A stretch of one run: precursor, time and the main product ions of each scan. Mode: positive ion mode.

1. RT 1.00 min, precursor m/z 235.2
57.1	7
73.0	10
74.1	25
84.1	10
85.1	5
91.0	6
97.1	7
114.1	72
116.2	15
126.2	12
127.2	4
132.1	36
134.2	22
138.2	17
144.2	9
171.1	13
173.5	9
173.5	9
189.1	65
194.1	42
212.2	100
217.3	9
235.2	6
235.3	22
235.4	11
235.4	10
235.4	26
235.4	17

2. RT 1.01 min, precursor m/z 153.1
55.1	11
57.1	15
71.0	44
71.0	16
79.1	7
79.1	26
89.0	33
89.1	10
89.1	12
91.1	12
93.2	42
95.1	23
100.6	19
107.2	19
110.1	30
111.2	37
112.1	55
118.1	9
125.2	20
130.1	9
135.2	32
135.2	18
138.2	24
146.9	7
153.2	100
153.2	37
153.2	69
153.3	50

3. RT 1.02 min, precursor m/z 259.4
112.2	1
151.2	2
153.2	1
163.2	2
170.2	2
181.3	1
184.3	28
185.3	6
199.3	2
208.3	2
211.3	1
212.3	4
213.3	11
223.3	5
241.4	1
244.3	27
259.4	100

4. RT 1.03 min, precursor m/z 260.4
56.1	3
74.1	2
84.2	8
88.2	5
125.1	1
152.2	3
184.3	7
185.3	19
186.3	5
213.3	3
214.3	9
214.3	3
224.3	5
242.3	3
245.4	25
260.4	100
260.5	2

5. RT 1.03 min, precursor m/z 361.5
184.3	3
205.3	1
213.3	2
244.3	4
268.4	5
269.4	25
270.4	3
287.4	2
293.4	2
296.4	7
297.4	3
315.4	3
316.4	2
328.5	9
331.5	2
346.5	5
361.5	100

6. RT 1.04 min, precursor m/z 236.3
60.1	6
61.1	1
69.1	3
81.1	3
84.1	32
96.1	13
97.1	7
98.2	13
109.1	4
116.2	2
126.2	61
127.2	3
138.2	100
144.2	38
168.2	18
186.3	22
190.2	2
204.3	21
208.2	1
236.3	5
236.3	3
236.4	15
236.4	2
236.4	5

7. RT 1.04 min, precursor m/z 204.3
55.1	1
56.1	3
60.1	6
61.1	3
69.1	5
70.1	2
71.1	2
80.1	3
81.1	4
84.1	36
85.1	2
96.1	20
97.1	7
98.2	16
99.1	3
109.1	6
126.2	47
127.2	4
138.2	100
144.2	39
168.2	11
186.3	9
204.3	6
204.3	5

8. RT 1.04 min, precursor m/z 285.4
135.2	1
138.2	2
195.3	3
197.3	19
224.3	9
225.3	11
226.4	5
239.3	14
239.4	8
249.4	1
252.4	11
253.4	2
267.4	1
270.4	16
285.4	2
285.4	100
285.5	1

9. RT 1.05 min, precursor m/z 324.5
69.1	5
74.1	36
81.1	6
85.1	26
87.1	24
97.1	7
98.2	19
116.2	21
118.2	15
127.2	10
128.2	12
130.2	57
139.2	7
145.2	7
146.2	79
160.3	32
167.2	6
169.2	5
274.4	27
288.4	11
292.4	78
306.5	57
324.5	14
324.5	100
324.5	19

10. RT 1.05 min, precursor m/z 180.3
57.0	3
85.0	1
98.1	1
107.2	18
110.1	4
112.1	1
114.1	1
116.1	1
117.1	1
120.2	5
121.2	13
128.2	1
134.1	1
135.2	1
137.2	1
146.9	1
148.2	2
153.2	2
162.3	1
180.2	1
180.2	2
180.3	23
180.3	100
180.3	2

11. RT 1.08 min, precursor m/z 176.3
56.1	23
74.1	5
82.1	3
84.1	100
95.1	1
97.1	1
98.2	3
99.1	3
100.2	3
102.2	3
116.2	43
125.1	1
127.2	1
144.2	27
144.2	8
158.2	5
159.2	5
176.3	4
176.3	9
176.3	9

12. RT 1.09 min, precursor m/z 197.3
63.1	6
65.1	100
73.0	21
73.1	6
81.2	10
83.1	8
91.0	15
93.1	35
95.2	7
99.1	35
107.2	8
114.1	41
115.1	12
115.1	8
119.2	9
123.2	13
129.1	32
132.1	9
133.2	11
135.3	10
137.2	6
137.2	13
165.3	7
173.5	8
179.3	20
197.2	12
197.3	17
197.3	42

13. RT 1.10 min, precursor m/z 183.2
57.0	13
67.1	1
73.0	21
81.2	2
91.0	12
95.2	3
99.1	1
105.2	1
109.1	2
109.2	2
114.1	100
119.1	2
119.1	5
123.2	5
132.1	53
137.1	2
137.2	1
142.1	12
142.1	2
151.2	1
155.1	6
160.1	18
165.3	2
168.3	2
183.2	2
183.3	2
183.3	6

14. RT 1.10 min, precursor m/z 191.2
55.1	2
55.1	1
61.1	3
63.1	6
65.1	100
66.1	2
71.1	2
73.1	7
83.1	3
85.1	2
93.1	37
94.1	1
99.1	37
101.1	2
106.1	3
111.1	1
111.2	4
113.2	1
129.1	30
150.1	1
150.1	1
150.2	1
168.1	1
191.2	13
191.3	3
191.3	2
191.3	2

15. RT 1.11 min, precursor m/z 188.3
55.1	1
55.1	19
57.1	9
60.1	52
69.1	2
72.1	34
83.1	50
84.1	24
85.1	100
86.1	22
93.1	2
110.2	15
111.2	70
126.2	10
128.2	48
129.2	27
146.2	23
170.2	16
188.3	16
188.3	20

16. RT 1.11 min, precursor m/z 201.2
57.0	5
57.1	3
60.1	3
70.1	14
73.0	4
81.2	5
90.1	3
95.2	6
114.1	15
115.1	3
116.1	45
119.2	3
123.2	6
132.1	100
134.1	4
142.1	6
150.1	20
151.2	5
156.1	3
160.1	30
168.2	3
178.1	3
178.2	8
186.2	3
201.3	10
201.3	3
201.3	4
201.3	4

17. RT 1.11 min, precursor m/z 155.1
67.1	3
71.1	1
73.0	78
73.1	1
81.2	2
91.0	67
95.1	3
95.1	4
95.2	1
99.1	2
109.1	9
109.2	1
109.2	1
114.1	100
114.2	5
127.2	2
132.1	21
137.2	1
141.2	1
155.1	2
155.2	1
155.2	3
155.2	3
155.3	2
155.3	2

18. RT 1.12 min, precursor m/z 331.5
84.2	5
99.1	5
129.2	14
149.2	6
182.2	2
200.3	4
205.1	2
209.3	4
210.3	3
221.1	2
235.3	3
249.1	2
256.4	19
257.4	12
267.2	3
272.4	5
285.2	3
285.4	8
309.2	4
316.4	22
331.4	3
331.5	100
331.5	7
331.6	5

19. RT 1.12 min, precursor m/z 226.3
71.1	8
85.0	100
85.1	10
87.1	6
97.1	5
98.1	6
99.1	12
100.1	6
103.1	20
116.1	8
117.1	12
118.1	31
121.1	6
127.2	9
134.1	5
144.1	6
144.1	51
148.2	14
159.2	13
162.1	12
162.2	62
166.3	4
177.3	10
208.3	5
208.3	5
226.3	18
226.4	85
226.4	19

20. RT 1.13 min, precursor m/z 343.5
85.1	1
105.1	1
138.2	1
193.3	2
247.4	3
251.4	2
253.4	3
255.4	8
265.4	2
282.4	7
283.4	8
284.4	3
297.4	11
297.4	8
310.4	6
311.4	3
328.5	8
343.5	100

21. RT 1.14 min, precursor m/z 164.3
50.0	1
54.0	1
59.1	1
71.1	2
82.1	3
85.1	2
90.0	1
100.1	11
105.1	1
106.1	2
107.2	3
118.2	3
120.2	1
120.2	2
121.2	3
121.2	4
123.2	5
123.2	1
136.2	2
148.2	2
149.2	3
149.2	12
162.2	3
164.2	4
164.2	8
164.3	100
164.3	71
164.3	3

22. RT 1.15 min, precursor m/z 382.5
69.1	2
81.1	1
84.1	7
85.1	2
96.1	5
97.1	2
98.2	8
109.1	2
111.2	4
126.2	35
127.2	4
138.2	100
139.2	7
144.2	32
168.2	30
173.5	4
186.3	52
190.3	8
204.3	75
205.3	7
332.5	4
382.6	7

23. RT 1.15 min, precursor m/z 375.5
184.3	3
244.3	4
256.4	4
257.4	5
283.4	3
285.4	2
310.4	6
311.4	3
315.4	3
316.4	9
331.5	17
332.5	2
342.5	4
360.5	4
375.5	1
375.5	2
375.5	100

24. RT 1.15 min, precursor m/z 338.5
74.1	34
85.1	8
88.2	12
98.2	14
105.2	11
118.2	28
123.2	3
127.2	2
130.2	9
144.2	15
160.3	100
174.3	9
204.3	16
288.4	9
306.5	33
320.5	20
338.5	21
338.5	78
338.5	18

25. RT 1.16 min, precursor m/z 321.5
85.1	13
125.2	30
134.2	23
135.2	29
154.2	13
162.3	34
193.3	73
194.3	63
195.3	46
235.3	100
253.4	97
263.3	10
271.4	23
281.3	10
289.4	42
290.4	67
303.5	31
321.4	32
321.5	87
321.5	66
321.5	50

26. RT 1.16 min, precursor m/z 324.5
74.1	10
84.1	10
85.1	5
87.1	23
97.1	3
98.2	11
115.2	3
123.2	5
127.2	8
130.2	63
139.2	6
146.2	18
158.2	7
260.4	13
274.4	11
292.4	100
293.4	8
306.5	7
324.5	12
324.5	69
324.5	38
324.5	7

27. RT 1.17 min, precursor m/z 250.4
69.1	1
84.1	7
85.0	2
85.1	4
97.1	2
105.1	7
124.1	2
126.2	11
128.2	6
138.2	30
144.2	6
168.1	2
168.2	5
200.3	7
204.3	8
204.3	6
218.3	11
232.3	20
232.4	6
250.3	6
250.4	39
250.4	100
250.4	20

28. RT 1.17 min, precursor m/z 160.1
57.0	7
60.1	2
71.0	1
73.0	5
74.1	1
84.1	1
86.1	1
91.0	5
114.1	15
115.2	4
116.1	5
117.2	3
118.2	1
130.2	11
131.2	2
132.1	21
132.2	17
142.1	1
142.2	1
143.2	2
146.8	1
146.8	1
150.1	4
155.1	1
160.2	100
160.3	2
160.3	1
160.3	1

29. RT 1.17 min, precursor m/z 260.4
93.1	1
94.2	5
101.1	1
122.2	7
124.2	4
136.2	7
137.2	1
150.2	4
152.2	24
154.2	1
154.2	12
160.3	9
164.2	7
182.3	16
186.3	7
200.3	9
212.3	5
214.3	31
224.3	13
260.4	100

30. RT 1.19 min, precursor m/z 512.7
81.1	11
81.2	13
83.1	16
85.1	22
97.1	22
105.2	13
131.2	20
131.2	14
160.3	14
167.2	11
173.5	69
177.2	10
199.3	26
204.3	16
217.3	9
235.3	21
243.3	21
261.4	26
287.4	38
288.4	16
477.6	30
494.7	26
495.6	13
495.7	100
496.6	10
512.6	15
512.7	79
512.8	10

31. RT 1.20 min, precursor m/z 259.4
93.1	4
116.2	18
122.2	20
137.2	4
152.2	73
154.2	39
160.3	25
164.2	19
168.2	14
182.3	42
186.3	22
191.2	5
200.3	25
212.3	20
214.3	100
224.3	36
242.3	15
259.4	16
259.4	19

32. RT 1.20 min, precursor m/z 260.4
93.1	1
94.2	5
101.1	1
122.2	7
124.2	5
136.2	7
137.2	1
152.2	26
154.2	1
154.2	14
156.2	1
160.3	9
164.2	7
177.2	1
182.3	16
186.3	7
200.3	9
212.3	5
214.3	35
224.3	14
242.3	5
260.4	100

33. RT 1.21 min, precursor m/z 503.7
71.1	19
75.1	37
85.1	72
87.1	24
97.1	31
111.2	28
115.2	20
123.3	18
127.2	37
129.2	21
139.9	18
145.2	34
145.8	17
155.2	32
173.5	100
173.5	43
179.2	18
245.4	18
286.4	61
307.4	19
338.0	18
423.5	21
430.6	26
451.5	18
462.5	17
487.6	18
487.6	21
500.7	18

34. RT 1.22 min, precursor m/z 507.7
70.1	1
78.0	1
138.2	2
152.2	2
173.5	6
173.5	3
200.2	2
213.3	2
227.3	2
235.3	5
286.4	3
295.3	2
329.2	2
330.5	2
347.5	9
348.5	2
361.5	31
362.5	7
476.7	3
489.6	2
489.7	2
490.6	2
490.6	4
507.6	3
507.7	100
507.8	2

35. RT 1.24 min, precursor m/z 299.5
138.2	2
138.2	2
174.0	1
177.3	1
192.1	1
193.3	3
224.3	14
225.3	16
236.1	1
236.3	1
239.4	10
252.4	22
253.4	13
254.1	1
255.4	3
267.4	2
277.2	1
284.4	11
299.4	1
299.5	100
299.5	2

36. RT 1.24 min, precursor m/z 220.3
60.1	12
83.1	8
84.1	8
85.1	7
86.1	9
99.1	7
110.2	21
115.1	2
128.2	19
146.2	14
146.8	1
152.2	8
170.2	10
174.3	9
188.3	28
190.2	1
202.3	7
218.2	1
220.3	5
220.3	17
220.4	100
220.4	11

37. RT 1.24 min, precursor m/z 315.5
90.0	2
99.1	2
103.0	2
105.1	10
115.2	2
120.0	2
128.2	4
140.2	5
144.1	3
149.2	35
152.2	5
168.2	6
173.5	9
194.3	4
212.3	4
227.3	10
271.4	6
300.4	4
315.4	2
315.4	10
315.4	15
315.5	100
315.5	27
315.5	5

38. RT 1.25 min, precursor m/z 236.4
87.1	17
123.2	37
156.1	13
160.2	19
164.2	17
164.3	18
165.3	33
172.1	17
173.5	35
174.3	21
178.3	46
179.3	25
192.3	49
192.3	29
197.3	43
220.3	100
220.4	34
220.4	24

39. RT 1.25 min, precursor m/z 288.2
58.1	15
72.2	17
88.2	17
109.1	6
121.1	7
124.2	6
126.2	33
138.2	12
144.2	10
146.8	6
168.2	24
171.3	10
181.1	6
191.1	10
209.1	85
211.3	5
227.1	45
228.3	26
237.1	26
247.1	9
255.1	8
265.1	29
270.4	9
270.4	16
288.4	100
288.4	49
288.4	68
288.5	14

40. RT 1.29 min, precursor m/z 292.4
69.1	1
83.1	2
85.1	2
87.1	2
111.2	2
114.2	4
147.1	1
159.1	1
173.5	3
187.2	1
192.3	14
203.2	1
215.2	2
231.3	2
233.3	2
249.4	2
251.3	2
260.4	4
274.4	3
275.4	3
292.4	2
292.4	20
292.4	100
292.5	21

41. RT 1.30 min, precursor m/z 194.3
71.0	3
71.0	1
89.0	2
102.1	1
107.2	1
110.1	1
111.0	1
112.1	7
120.2	2
121.2	25
130.1	2
130.1	1
134.2	2
135.2	3
146.8	1
153.0	1
162.3	4
166.2	1
171.1	1
176.3	2
189.1	1
194.1	1
194.2	1
194.2	1
194.2	1
194.3	2
194.3	100
194.3	12

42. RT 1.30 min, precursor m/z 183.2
57.0	13
67.1	2
73.0	21
81.2	2
91.0	12
95.1	1
95.2	3
105.2	1
109.1	2
109.2	2
114.1	100
119.1	2
119.1	7
123.2	6
132.1	54
137.1	3
137.2	1
142.1	13
142.1	2
151.2	2
155.1	8
160.1	18
183.2	2
183.2	1
183.3	2
183.3	3
183.3	2
183.3	2

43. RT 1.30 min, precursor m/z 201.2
57.0	5
57.1	4
60.1	3
67.1	3
70.1	3
73.0	4
81.2	6
93.2	3
95.2	7
105.2	3
114.1	14
115.1	3
116.1	39
119.2	3
123.2	9
130.2	6
132.1	100
133.1	4
134.1	5
138.1	3
142.1	4
150.1	18
151.2	7
156.1	4
160.1	31
178.2	7
201.3	4
201.3	5

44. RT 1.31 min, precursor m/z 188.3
56.1	15
58.1	14
60.1	31
69.1	18
70.1	3
82.1	19
83.1	40
84.1	44
85.1	15
86.1	29
100.1	2
100.2	24
110.2	33
111.2	41
128.2	2
128.2	2
128.2	100
146.2	30
147.2	3
156.2	3
170.2	33
173.5	14
188.3	21
188.3	49

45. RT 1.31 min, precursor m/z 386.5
75.1	9
83.1	17
85.1	26
87.1	26
97.1	11
99.1	21
111.2	21
113.1	11
115.2	6
125.2	6
127.2	16
129.2	15
131.2	9
141.2	6
143.2	10
145.2	7
155.2	100
156.2	6
159.2	9
169.2	22
173.2	41
173.5	13
187.2	12
191.2	12
205.3	5
386.5	7
386.6	12
386.6	9

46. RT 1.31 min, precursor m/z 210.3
57.1	2
85.1	1
87.0	1
100.1	1
115.1	1
118.2	4
126.2	7
128.1	3
129.1	1
136.2	1
146.2	12
146.8	1
150.2	2
151.2	1
154.2	5
164.3	3
164.3	2
166.2	2
180.2	1
192.3	5
192.3	3
195.3	32
210.2	1
210.3	2
210.3	100
210.3	3
210.4	52
210.4	3

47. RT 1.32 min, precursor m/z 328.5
73.1	9
75.1	10
85.1	11
87.1	19
97.1	14
99.1	36
99.1	8
111.2	9
115.2	15
133.2	12
139.2	8
147.2	7
169.2	7
173.5	8
209.1	16
211.3	8
227.1	66
237.1	7
255.1	35
265.1	31
283.2	100
310.5	6
328.4	7
328.4	6
328.5	8
328.5	33
328.5	18
328.6	7

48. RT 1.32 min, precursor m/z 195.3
72.0	4
73.0	14
89.1	17
91.0	9
110.1	5
112.1	2
113.1	9
114.1	40
115.1	2
121.2	8
122.2	21
131.1	3
132.1	9
133.2	4
135.2	2
135.2	5
136.2	4
137.2	10
138.2	22
154.1	2
177.3	14
178.3	4
195.3	8
195.3	29
195.3	23
195.3	100
195.3	8
195.4	4

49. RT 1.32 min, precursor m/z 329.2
84.2	4
87.1	3
99.1	47
105.2	3
146.8	5
146.9	3
149.2	3
151.4	3
173.5	6
175.2	7
191.1	12
192.3	3
209.1	62
219.1	3
227.1	25
237.1	32
247.1	26
255.1	10
265.1	100
266.1	4
283.2	21
311.4	3
329.4	4
329.4	6
329.5	25
329.5	14
329.5	21
329.5	4

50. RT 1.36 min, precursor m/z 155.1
55.1	2
67.1	4
71.1	3
73.0	100
79.1	2
81.2	5
91.0	89
95.1	4
95.1	7
95.2	2
96.1	2
99.1	3
109.1	20
109.2	4
109.2	4
114.1	100
114.2	14
123.1	3
123.2	1
127.2	3
132.1	64
150.1	4
155.1	7
155.2	2
155.2	1
155.2	4
155.3	2
155.3	2

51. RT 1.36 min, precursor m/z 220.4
80.1	8
83.1	2
88.2	4
110.2	3
112.2	8
115.1	1
116.2	3
120.2	23
128.2	7
146.8	1
170.2	4
174.3	13
188.3	3
202.3	9
220.3	1
220.3	11
220.3	3
220.4	100
220.4	24
220.4	7

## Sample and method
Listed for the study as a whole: Synechococcus, environmental samples
MS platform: Orbitrap ID-X
Extract: PPL solid-phase extraction
Method: Orbitrap ID-X, positive mode, MS2
Title: DOM Interlab-LCMS 2021 - lab13
Tags: DOM, Interlab study
Repository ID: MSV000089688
